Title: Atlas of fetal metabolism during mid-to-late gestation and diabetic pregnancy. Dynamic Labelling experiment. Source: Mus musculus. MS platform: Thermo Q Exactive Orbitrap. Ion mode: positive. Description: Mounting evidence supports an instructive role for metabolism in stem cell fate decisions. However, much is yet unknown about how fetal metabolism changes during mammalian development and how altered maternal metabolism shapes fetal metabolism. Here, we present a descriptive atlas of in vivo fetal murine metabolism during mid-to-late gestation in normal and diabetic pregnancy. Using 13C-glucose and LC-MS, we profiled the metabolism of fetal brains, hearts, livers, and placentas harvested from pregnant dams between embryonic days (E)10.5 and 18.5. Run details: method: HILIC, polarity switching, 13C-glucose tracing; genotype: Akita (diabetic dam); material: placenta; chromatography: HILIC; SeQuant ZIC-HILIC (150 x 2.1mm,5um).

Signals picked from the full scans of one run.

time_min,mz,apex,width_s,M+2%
2.70,175.0472,1.3e4,23,-
2.70,266.9136,1.2e4,56,-
2.70,96.0447,1.1e4,23,-
2.70,80.0499,1.1e4,30,-
2.70,79.0416,1.1e4,17,-
2.70,206.0806,6.4e3,23,-
2.75,147.0759,1.7e4,27,-
2.75,187.1072,1.6e4,20,-
2.75,97.0399,1.1e4,17,-
2.75,252.1081,7.4e3,23,-
2.75,663.4495,5.3e3,30,-
2.81,318.2989,1.6e4,17,-
2.81,292.1566,7.7e3,47,-
2.81,250.0924,7.3e3,17,-
2.81,117.1021,6.1e3,131,-
2.81,182.0477,5.3e3,33,-
2.81,193.1078,4.9e3,20,-
2.81,370.2320,3.9e3,69,-
2.87,168.0651,5.0e4,27,-
2.87,220.1319,2.1e4,17,-
2.87,124.0390,1.7e4,43,-
2.87,227.1132,8.4e3,33,-
2.87,122.0600,7.4e3,124,-
2.87,226.0888,6.6e3,37,-
2.87,144.9926,5.4e3,45,-
2.87,128.1432,5.3e3,40,-
2.87,195.1374,4.1e3,79,-
2.87,117.0698,4.0e3,72,-
2.92,134.0597,7.9e4,13,-
2.92,142.0859,6.9e4,17,-
2.92,150.0546,3.7e4,27,-
2.92,280.1533,3.3e4,46,-
2.92,171.0759,2.5e4,46,-
2.92,254.1164,2.4e4,27,-
2.92,248.1272,1.8e4,30,-
2.92,113.1091,1.8e4,23,-
2.92,300.1795,1.6e4,33,-
2.92,187.0960,1.0e4,50,-
2.92,247.1666,6.6e3,43,-
2.92,254.1013,5.6e3,43,-
2.92,238.1063,4.7e3,30,-
2.92,235.1687,4.4e3,46,-
2.97,132.0652,4.1e4,52,-
2.97,88.0219,2.9e4,33,-
2.97,182.0556,1.8e4,36,-
2.97,85.0279,1.5e4,17,-
2.97,109.0319,1.4e4,16,-
2.97,212.1035,1.1e4,53,-
2.97,113.1180,8.1e3,92,-
2.97,227.1017,6.0e3,59,-
2.97,290.1586,5.0e3,19,-
2.97,185.0917,4.8e3,26,-
2.97,176.0913,4.6e3,26,-
2.97,140.9587,3.9e3,52,-
2.97,103.0867,3.9e3,52,-
2.97,186.1120,3.5e3,40,-
3.03,244.1535,7.5e4,33,11
3.03,90.0553,4.9e4,33,-
3.03,184.0964,3.8e4,63,-
3.03,255.1443,1.9e4,29,-
3.03,324.0904,1.4e4,26,-
3.03,264.0809,9.5e3,60,-
3.03,346.2208,9.3e3,55,-
3.03,80.9482,7.6e3,36,-
3.03,206.0476,7.5e3,46,-
3.03,232.1658,7.5e3,29,-
3.03,114.1277,6.7e3,65,-
3.03,214.0637,6.2e3,36,-
3.03,116.0342,5.7e3,53,-
3.03,232.1172,4.6e3,29,-
3.03,88.0396,4.0e3,59,-
3.03,234.0700,3.7e3,33,-
3.08,258.0729,3.5e4,26,-
3.08,206.1170,2.9e4,29,-
3.08,246.1136,2.0e4,40,-
3.08,113.0345,2.0e4,29,-
3.08,154.0606,1.7e4,26,-
3.08,288.1793,1.5e4,43,-
3.08,290.1950,1.2e4,36,-
3.08,215.0477,1.1e4,36,-
3.08,188.0370,8.9e3,32,-
3.08,264.1254,6.9e3,36,-
3.08,200.0912,6.7e3,49,-
3.08,245.1171,6.7e3,30,-
3.08,174.0756,6.3e3,58,-
3.08,221.1151,6.2e3,26,-
3.08,292.0345,6.0e3,43,-
3.08,245.0945,5.4e3,50,-
3.08,156.0651,5.3e3,49,-
3.08,208.1327,5.1e3,36,-
3.08,151.0862,4.0e3,75,-
3.08,178.0892,4.0e3,26,-
3.14,95.0606,3.6e4,104,-
3.14,310.1636,2.6e4,45,-
3.14,162.9973,1.5e4,19,-
3.14,205.1178,1.3e4,36,-
3.14,113.0709,1.2e4,32,-
3.14,204.0861,1.1e4,33,-
3.14,85.0277,1.0e4,55,-
3.14,283.1025,8.7e3,26,-
3.14,211.9957,8.0e3,23,-
3.14,320.1675,7.8e3,36,-
3.14,308.8490,7.6e3,49,-
3.14,178.9712,6.4e3,13,-
3.14,305.0844,5.7e3,26,-
3.14,206.0887,4.9e3,68,-
3.14,136.0866,4.0e3,45,-
3.19,151.0611,7.7e4,26,-
3.19,173.0804,2.0e4,97,-
3.19,239.1018,1.9e4,23,-
3.19,126.0218,8.6e3,26,-
3.19,180.0875,6.2e3,26,-
3.24,631.8008,1.7e4,19,-
3.24,192.0861,9.3e3,39,-
3.24,312.1289,7.0e3,19,-
3.24,321.0582,6.2e3,26,-
3.24,218.1099,5.9e3,115,-
3.24,233.1512,4.8e3,23,-
3.24,209.0592,3.9e3,55,-
3.24,238.1792,3.8e3,23,-
3.24,186.1848,3.3e3,32,-
3.24,123.0915,3.2e3,35,-
3.30,319.1638,3.9e4,39,-
3.30,112.1196,6.5e3,111,-
3.30,96.9220,6.1e3,39,-
3.30,103.9557,4.7e3,26,-
3.30,242.1072,4.2e3,29,-
3.30,155.0811,3.8e3,23,-
3.35,160.1328,3.0e4,32,-
3.35,214.1431,1.1e4,42,-
3.35,146.0807,9.8e3,59,-
3.35,120.0845,6.5e3,19,-
3.35,126.0548,5.7e3,91,-
3.35,260.1480,4.3e3,32,-
3.41,131.0487,2.3e4,36,-
3.41,142.0689,1.1e4,49,-
3.41,302.1585,8.4e3,45,-
3.41,257.1126,7.9e3,29,-
3.41,98.9843,6.4e3,92,-
3.41,112.8956,6.3e3,29,-
3.41,224.0730,6.3e3,23,-
3.41,72.0449,5.9e3,45,-
3.41,180.0320,5.4e3,23,-
3.46,294.1534,5.8e3,55,-
3.46,234.1328,5.0e3,45,-
3.46,228.1334,4.8e3,36,-
3.46,97.0763,3.6e3,23,-
3.46,141.1018,3.3e3,23,-
3.46,388.2522,3.0e3,16,-
3.52,256.1169,7.2e4,42,-
3.52,341.1204,5.8e3,42,-
3.52,361.1376,5.3e3,19,-
3.57,274.1638,4.7e4,52,-
3.57,139.0498,2.4e4,29,-
3.57,328.0947,7.2e3,16,-
3.62,126.0660,2.4e4,32,-
3.62,113.1091,2.1e4,58,-
3.62,139.0419,1.7e4,19,-
3.62,232.1282,8.4e3,32,-
3.62,215.1384,7.0e3,13,-
3.62,164.0371,5.4e3,22,-
3.62,282.8873,4.5e3,26,-
3.62,224.1272,3.0e3,35,-
3.68,113.1184,9.6e3,95,-
3.68,121.0316,5.2e3,16,-
3.68,100.0217,3.5e3,13,-
3.73,115.0693,5.7e4,10,-
3.73,179.0479,3.4e4,19,-
3.73,162.0213,2.2e4,19,-
3.73,125.0819,1.8e4,16,-
3.73,150.1121,1.7e4,13,-
3.73,330.0583,8.4e3,39,-
3.73,121.0282,6.9e3,29,-
3.73,137.0587,6.6e3,29,-
3.78,112.1082,4.3e4,55,-
3.78,204.0431,4.0e4,32,-
3.78,192.1012,3.8e4,32,-
3.78,159.0647,2.4e4,35,-
3.78,158.0809,2.2e4,72,-
3.78,112.1173,1.8e4,137,-
3.78,362.0841,1.7e4,23,-
3.78,114.0619,1.5e4,16,-
3.78,154.1222,9.1e3,23,-
3.78,76.0397,8.5e3,29,-
3.78,153.1382,5.8e3,98,-
3.84,228.0970,7.7e4,29,-
3.84,107.0492,7.3e4,19,-
3.84,161.0916,6.0e4,13,-
3.84,146.1171,4.8e4,32,-
3.84,284.2935,3.8e4,16,-
3.84,144.0803,3.0e4,10,-
3.84,266.0153,3.0e4,10,-
3.84,212.0838,2.6e4,68,-
3.84,115.0631,2.2e4,23,-
3.84,212.1050,2.1e4,71,-
3.84,291.0476,2.0e4,23,-
3.84,218.1269,1.8e4,32,-
3.84,154.0858,1.7e4,16,-
3.84,206.1016,1.7e4,35,-
3.84,417.1961,1.7e4,19,-
3.84,310.1383,1.7e4,26,-
3.84,105.0700,1.6e4,13,-
3.84,241.0785,1.6e4,33,-
3.84,136.0478,1.5e4,20,-
3.84,188.0912,1.5e4,23,-
3.84,192.1377,1.5e4,78,-
3.84,110.0714,1.4e4,52,-
3.84,158.1040,1.3e4,19,-
3.84,277.0937,1.3e4,61,-
3.84,601.3313,1.3e4,26,-
3.84,181.0522,1.2e4,26,-
3.84,121.0646,1.2e4,16,-
3.84,277.1981,1.2e4,131,-
3.84,227.1383,1.0e4,19,-
3.84,152.0562,9.7e3,16,-
3.84,186.0755,9.6e3,39,-
3.84,158.0954,9.2e3,23,-
3.84,201.0863,8.9e3,48,-
3.84,185.1276,8.5e3,16,-
3.84,218.1521,8.4e3,29,-
3.84,295.9980,8.4e3,19,-
3.84,161.0955,8.1e3,39,-
3.84,231.1070,7.6e3,23,-
3.84,163.0413,6.8e3,16,-
3.84,112.1249,6.8e3,39,-
3.84,220.1815,6.6e3,108,-
3.84,186.0868,6.6e3,23,-
3.84,116.1069,6.2e3,131,-
3.84,167.0689,6.2e3,23,-
3.84,96.0786,5.9e3,52,-
3.84,332.1841,5.5e3,101,-
3.84,314.1779,5.4e3,23,-
3.84,253.1281,5.4e3,22,-
3.84,100.0395,5.3e3,39,-
3.84,151.0749,5.3e3,19,-
3.84,153.0655,5.3e3,26,-
3.89,187.1071,7.4e4,19,-
3.89,226.0813,4.2e4,26,-
3.89,217.1175,2.6e4,23,-
3.89,152.0217,2.5e4,23,-
3.89,270.1113,1.6e4,26,-
3.89,184.0600,1.4e4,29,-
3.89,296.1480,1.3e4,29,-
3.89,158.1383,8.3e3,23,-
3.89,230.1572,8.2e3,19,-
3.89,415.2094,8.1e3,128,-
3.89,422.1745,6.7e3,49,-
3.89,219.1364,5.8e3,23,-
3.89,179.1255,5.7e3,81,-
3.89,261.1586,5.2e3,36,-
3.94,158.1117,6.8e4,23,-
3.94,198.0867,5.0e4,26,-
3.94,255.1329,4.4e4,32,-
3.94,158.1259,3.1e4,23,-
3.94,264.0370,2.8e4,23,-
3.94,212.0738,2.3e4,26,-
3.94,189.0726,2.0e4,23,-
3.94,218.1489,1.8e4,29,-
3.94,111.0554,1.7e4,147,-
3.94,267.1328,1.7e4,26,-
3.94,158.1065,1.6e4,23,-
3.94,202.0704,1.3e4,26,-
3.94,222.1067,1.2e4,23,-
3.94,173.0917,1.1e4,26,-
3.94,205.0465,1.0e4,26,-
4.00,159.1142,3.9e4,29,-
4.00,266.8646,2.7e4,29,-
4.00,146.9252,2.1e4,68,-
4.00,250.8908,2.0e4,124,-
4.00,322.8307,1.8e4,35,-
4.00,306.8567,1.6e4,42,-
4.00,184.9194,1.5e4,52,-
4.00,257.0523,1.2e4,29,-
4.00,274.0908,9.7e3,29,-
4.00,388.8018,9.3e3,19,-
4.00,372.8283,8.8e3,39,-
4.00,113.0345,8.5e3,16,-
4.00,258.2782,5.3e3,52,-
4.05,229.1538,5.6e4,36,-
4.05,141.0654,5.5e4,26,-
4.05,191.1019,2.4e4,26,-
4.05,167.0911,1.3e4,16,-
4.11,148.0600,3.0e4,16,-
4.11,298.1135,2.5e4,26,-
4.11,336.0689,2.1e4,23,-
4.11,155.0447,1.3e4,23,-
4.11,227.0420,9.3e3,16,-
4.11,315.2264,8.4e3,23,-
4.16,138.0425,6.8e4,19,-
4.16,106.0500,3.4e4,16,-
4.16,246.1327,2.9e4,29,-
4.16,227.1131,2.4e4,29,-
4.16,132.0955,2.2e4,13,-
4.16,288.1430,1.2e4,32,-
4.16,99.0442,1.2e4,16,-
4.16,108.0808,1.1e4,19,-
4.16,187.1259,1.1e4,97,-
4.16,143.1175,1.0e4,26,-
4.16,110.0349,9.2e3,13,-
4.16,351.1298,7.8e3,45,-
4.21,144.0653,6.2e4,16,-
4.21,189.0865,4.0e4,26,-
4.21,94.0654,3.5e4,19,-
4.21,171.0761,3.2e4,16,-
4.21,222.0131,2.9e4,16,-
4.21,163.0727,2.5e4,16,-
4.21,206.0393,2.4e4,13,-
4.21,196.0964,2.3e4,32,-
4.21,172.0597,2.3e4,26,-
4.21,163.0860,2.1e4,13,-
4.21,120.0443,1.8e4,13,-
4.21,268.1393,1.8e4,23,-
4.21,237.9870,1.7e4,16,-
4.21,302.3041,1.5e4,16,-
4.21,221.0913,1.4e4,13,-
4.21,192.0392,1.2e4,16,-
4.21,257.1234,1.0e4,16,-
4.27,136.0754,7.8e4,16,-
4.27,146.0594,5.2e4,16,-
4.27,300.2885,3.5e4,16,-
4.27,84.9116,3.1e4,87,-
4.27,213.1225,3.0e4,32,-
4.27,217.0676,2.6e4,16,-
4.27,133.0986,2.4e4,16,-
4.27,176.0654,2.2e4,16,-
4.27,129.0656,2.0e4,19,-
4.27,231.0732,1.7e4,13,-
4.27,147.0760,1.3e4,13,-
4.27,143.0812,1.2e4,26,-
4.27,404.7760,1.1e4,23,-
4.27,370.2320,1.1e4,19,-
4.32,144.0938,7.7e4,19,-
4.32,132.0965,4.6e4,16,-
4.32,174.1120,3.8e4,13,-
4.32,132.1056,3.3e4,26,-
4.32,232.0315,1.7e4,16,-
4.32,212.9567,1.3e4,19,-
4.32,295.9979,1.0e4,16,-
4.37,421.1717,6.2e4,26,-
4.37,233.0411,5.1e4,16,-
4.37,243.9798,2.5e4,16,-
4.37,200.8933,1.9e4,42,-
4.37,160.9663,1.9e4,22,-
4.37,320.2055,1.4e4,29,-
4.43,266.0527,5.7e4,13,-
4.43,139.0498,5.1e4,13,-
4.43,84.0805,3.6e4,22,-
4.43,157.0605,3.4e4,16,-
4.43,180.1014,3.0e4,29,-
4.43,298.8124,2.8e4,13,-
4.43,141.1130,2.7e4,45,-
4.43,287.1953,2.2e4,19,-
4.43,74.0605,1.7e4,39,-
4.48,219.1694,3.3e4,16,-
4.53,102.0551,6.0e4,55,-
4.64,291.0688,5.9e4,12,-
4.93,234.0763,6.6e4,38,-
4.93,83.0607,6.1e4,12,-
5.08,245.1852,5.6e4,13,-
5.08,243.1079,2.5e4,16,-
5.13,239.1381,5.2e4,58,-
5.13,178.0858,4.3e4,19,-
5.13,260.0521,4.1e4,23,-
5.13,204.0861,3.7e4,23,-
5.13,294.1802,1.8e4,13,-
5.13,99.0555,1.5e4,52,-
5.13,678.2883,1.5e4,13,-
5.13,81.0703,7.8e3,49,-
5.13,186.2211,7.0e3,29,-
5.19,162.1120,6.9e4,20,-
5.19,144.9818,4.1e4,29,-
5.19,172.1156,2.8e4,52,-
5.19,126.1023,2.7e4,13,-
5.19,171.0162,2.7e4,16,-
5.19,186.0755,2.3e4,23,-
5.19,193.1329,1.3e4,49,-
5.19,130.1224,9.6e3,30,-
5.19,222.0966,8.0e3,13,-
5.19,273.1072,7.1e3,23,-
5.19,139.1226,6.8e3,30,-
5.19,382.7940,5.8e3,20,-
5.19,183.1009,4.9e3,17,-
5.24,282.0475,7.8e4,20,-
5.24,194.0840,6.5e4,52,-
5.24,109.0762,3.7e4,20,-
5.24,233.0415,2.6e4,20,-
5.24,244.0921,2.6e4,20,-
5.24,230.1378,2.3e4,26,-
5.24,171.0894,2.1e4,16,-
5.24,125.0708,2.0e4,20,-
5.24,160.9665,2.0e4,33,-
5.24,161.9043,1.5e4,29,-
5.24,213.0936,1.2e4,46,-
5.24,220.1170,1.0e4,30,-
5.24,245.9776,1.0e4,26,-
5.24,233.9898,9.9e3,13,-
5.24,492.6891,9.9e3,20,-
5.24,574.6345,9.2e3,23,-
5.24,322.1853,8.4e3,13,-
5.24,228.1224,8.1e3,17,-
